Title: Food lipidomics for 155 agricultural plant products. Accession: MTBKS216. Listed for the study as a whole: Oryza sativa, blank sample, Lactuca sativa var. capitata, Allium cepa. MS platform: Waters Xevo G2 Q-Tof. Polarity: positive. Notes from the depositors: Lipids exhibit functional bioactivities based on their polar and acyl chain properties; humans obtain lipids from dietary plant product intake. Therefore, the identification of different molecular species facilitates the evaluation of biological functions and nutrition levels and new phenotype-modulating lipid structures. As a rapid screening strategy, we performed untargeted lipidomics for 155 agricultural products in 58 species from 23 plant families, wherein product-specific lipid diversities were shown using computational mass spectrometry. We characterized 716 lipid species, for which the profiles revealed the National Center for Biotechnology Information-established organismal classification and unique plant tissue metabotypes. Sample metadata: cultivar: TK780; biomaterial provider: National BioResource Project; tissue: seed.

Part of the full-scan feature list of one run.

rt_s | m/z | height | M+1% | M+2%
32 | 279.1573 | 2.3e3 | - | -
32 | 127.1121 | 7.5e2 | - | -
32 | 257.1371 | 7.1e2 | - | -
32 | 169.1209 | 6.4e2 | - | -
32 | 227.1957 | 6.3e2 | - | -
32 | 251.1287 | 5.8e2 | - | -
32 | 190.9574 | 1.2e3 | - | -
32 | 213.1476 | 1.1e3 | - | -
32 | 1091.5371 | 7.3e2 | - | -
32 | 156.0791 | 5.7e2 | - | -
32 | 1039.5421 | 2.0e3 | - | -
32 | 260.1487 | 1.5e3 | - | -
32 | 199.1810 | 1.1e3 | - | -
32 | 272.1530 | 8.1e2 | - | -
33 | 171.1000 | 1.2e3 | - | -
33 | 237.1454 | 9.5e2 | - | -
33 | 151.0984 | 6.0e2 | - | -
33 | 243.1587 | 6.0e2 | - | -
33 | 229.1400 | 1.1e3 | - | -
33 | 391.2857 | 7.4e2 | - | -
33 | 255.1952 | 8.2e2 | - | -
33 | 197.1537 | 8.1e2 | - | -
33 | 197.1210 | 8.0e2 | - | -
33 | 1069.5549 | 2.4e3 | 69 | -
33 | 213.1122 | 1.3e3 | - | -
33 | 262.1645 | 1.0e3 | - | -
33 | 249.2091 | 8.9e2 | - | -
33 | 253.1731 | 7.9e2 | - | -
34 | 141.0925 | 1.0e3 | - | -
34 | 127.0770 | 7.2e2 | - | -
34 | 1040.5525 | 8.2e2 | - | -
34 | 244.1234 | 7.1e2 | - | -
34 | 271.1552 | 6.7e2 | - | -
34 | 283.1518 | 5.9e2 | - | -
34 | 205.0876 | 9.8e2 | - | -
34 | 139.0761 | 7.9e2 | - | -
34 | 121.1011 | 6.0e2 | - | -
34 | 237.1086 | 5.9e2 | - | -
34 | 255.1612 | 1.4e3 | - | -
34 | 190.9601 | 1.3e3 | - | -
